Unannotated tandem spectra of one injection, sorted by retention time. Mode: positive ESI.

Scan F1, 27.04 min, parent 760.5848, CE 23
184.0733	95%
281.0514	31%
299.0617	100%
300.0621	48%
301.0584	50%
355.0698	34%
357.0677	31%
359.0289	25%
416.0375	30%
429.0893	35%
430.0899	34%
431.0875	55%
504.1088	24%
505.1069	52%

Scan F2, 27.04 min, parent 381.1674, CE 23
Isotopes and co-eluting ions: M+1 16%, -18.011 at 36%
51.9223	2%
73.9019	2%
132.0132	2%
229.9731	2%
381.1673	100%

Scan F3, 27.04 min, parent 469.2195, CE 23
76.0455	7%
153.1851	6%
182.1207	8%
216.2755	6%
239.1838	8%
449.9705	7%
459.4089	8%
469.2197	100%

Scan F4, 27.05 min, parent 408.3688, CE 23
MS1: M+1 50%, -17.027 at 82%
50.0680	87%
88.9833	100%
125.8895	94%
341.7759	95%

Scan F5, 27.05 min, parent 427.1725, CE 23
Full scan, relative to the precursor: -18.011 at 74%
127.0976	5%
311.2399	5%
371.2208	6%
427.1722	100%

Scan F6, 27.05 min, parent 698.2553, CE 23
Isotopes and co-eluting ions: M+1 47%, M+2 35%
221.0846	35%
222.7856	21%
239.0956	33%
295.1035	100%
325.2979	22%
369.1219	33%
390.0687	20%
402.9491	20%
459.0422	22%
501.2023	20%
543.2933	24%
612.5913	22%
640.0988	22%

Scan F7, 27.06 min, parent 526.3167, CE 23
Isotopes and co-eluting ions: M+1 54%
59.9808	40%
77.9119	45%
102.0934	45%
285.8153	43%
327.2020	100%
360.1800	43%
447.9525	47%
496.9299	47%

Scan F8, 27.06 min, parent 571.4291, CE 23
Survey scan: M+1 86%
129.3923	42%
133.0864	100%
146.5497	47%
177.1126	46%
359.3045	49%

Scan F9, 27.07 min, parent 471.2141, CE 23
93.0166	7%
290.0807	6%
312.8400	6%
317.0219	6%
405.3199	6%
471.2144	100%

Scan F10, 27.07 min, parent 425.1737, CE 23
425.1743	100%
425.2181	48%
425.3237	12%
425.3594	62%

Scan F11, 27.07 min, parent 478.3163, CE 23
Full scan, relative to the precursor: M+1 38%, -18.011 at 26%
60.6484	80%
75.7393	100%
80.3965	83%
84.8517	93%
212.3635	91%
312.4504	79%
338.0249	89%
406.3685	89%

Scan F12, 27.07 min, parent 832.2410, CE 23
221.0848	17%
225.0450	7%
239.0956	12%
281.0519	11%
299.0621	34%
355.0702	100%
359.0282	9%
412.7644	6%
415.0368	18%
429.0894	20%
470.8074	7%
503.1067	10%
761.8772	6%
826.3373	6%

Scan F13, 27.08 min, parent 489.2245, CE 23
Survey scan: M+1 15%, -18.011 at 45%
72.9310	2%
94.0564	2%
256.7612	2%
277.1353	2%
279.8679	2%
331.9353	2%
418.9953	2%
441.3243	2%
489.2253	100%

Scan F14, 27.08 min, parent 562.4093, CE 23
252.1779	92%
359.0303	93%
452.4213	83%
510.6126	100%

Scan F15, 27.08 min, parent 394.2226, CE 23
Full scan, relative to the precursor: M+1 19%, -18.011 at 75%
80.0356	92%
113.9556	100%
176.1104	94%

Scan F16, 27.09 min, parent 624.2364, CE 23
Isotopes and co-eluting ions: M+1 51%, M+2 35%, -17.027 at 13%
69.0890	85%
76.0889	71%
111.1481	72%
127.9403	84%
186.1190	71%
221.0842	93%
237.1066	82%
238.0018	78%
239.0952	100%
295.1034	80%
376.1560	69%
435.9117	77%
484.4694	71%

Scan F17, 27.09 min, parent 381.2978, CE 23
54.0642	4%
63.0568	4%
72.0483	4%
272.0352	4%
381.2973	100%

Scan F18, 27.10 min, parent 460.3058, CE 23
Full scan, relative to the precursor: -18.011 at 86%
59.7611	69%
73.3888	66%
77.1443	56%
77.3465	61%
103.3793	60%
106.7802	69%
128.1817	56%
164.6612	65%
202.0656	100%

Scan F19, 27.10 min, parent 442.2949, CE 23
254.7110	36%
279.3190	32%
323.9235	26%
408.2029	34%
442.3011	100%

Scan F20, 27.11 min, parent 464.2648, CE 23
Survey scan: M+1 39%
290.6926	84%
291.2887	85%
418.4551	100%
437.9027	89%

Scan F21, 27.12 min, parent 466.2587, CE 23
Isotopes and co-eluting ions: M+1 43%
149.1885	86%
190.8012	85%
389.6628	100%

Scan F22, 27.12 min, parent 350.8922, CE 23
50.0595	21%
90.9767	50%
103.9739	24%
139.0713	26%
202.0889	42%
251.8318	27%
282.9047	100%
333.7248	25%
342.0059	29%

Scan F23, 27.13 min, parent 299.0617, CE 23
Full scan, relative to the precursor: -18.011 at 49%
146.8609	29%
225.1275	90%
299.0622	100%

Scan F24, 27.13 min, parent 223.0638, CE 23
51.9575	9%
51.9706	9%
53.9898	10%
59.0594	9%
103.0136	10%
114.0775	10%
121.0949	12%
187.9930	9%
223.0637	100%

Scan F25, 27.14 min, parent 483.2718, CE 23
59.9436	41%
89.0596	57%
126.9843	47%
146.1700	39%
153.8898	41%
184.8998	42%
209.1173	48%
222.1747	49%
399.1755	56%
428.2880	99%
430.7793	42%
465.8429	44%
467.3578	100%

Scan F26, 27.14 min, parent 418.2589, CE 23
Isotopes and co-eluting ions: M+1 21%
70.0607	82%
104.1132	76%
144.9492	76%
311.1877	70%
350.8926	83%
363.1723	100%
382.9887	76%

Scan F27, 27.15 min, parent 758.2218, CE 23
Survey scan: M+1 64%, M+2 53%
167.0557	11%
184.0732	16%
221.0844	12%
225.0436	8%
239.0952	21%
281.0508	31%
295.1036	8%
299.0616	100%
341.0175	8%
355.0699	42%
359.0286	34%
415.0363	33%
429.0884	50%
503.1070	48%

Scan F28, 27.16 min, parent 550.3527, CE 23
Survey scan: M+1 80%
74.9009	84%
176.8435	96%
182.8592	85%
267.2280	84%
352.0565	91%
407.8919	88%
467.7653	100%

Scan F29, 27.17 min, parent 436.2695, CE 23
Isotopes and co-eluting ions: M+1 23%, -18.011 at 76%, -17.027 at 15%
133.1756	74%
138.8471	74%
148.9089	90%
235.9067	84%
275.3086	83%
307.8534	100%

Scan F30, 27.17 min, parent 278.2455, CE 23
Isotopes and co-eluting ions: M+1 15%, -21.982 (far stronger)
56.0358	9%
65.0122	9%
149.0228	14%
184.9705	10%
278.2455	100%

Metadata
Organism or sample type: Homo sapiens
Acquired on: Thermo Orbitrap Exploris 240
Preparation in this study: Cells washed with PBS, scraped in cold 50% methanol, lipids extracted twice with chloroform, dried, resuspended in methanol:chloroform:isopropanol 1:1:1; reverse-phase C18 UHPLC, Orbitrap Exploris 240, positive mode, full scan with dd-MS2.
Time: 48 hours post infection
Material: cultured fibroblast cells
Strain: HFF-hTERT fibroblasts
Treatment: mock infection
Sample: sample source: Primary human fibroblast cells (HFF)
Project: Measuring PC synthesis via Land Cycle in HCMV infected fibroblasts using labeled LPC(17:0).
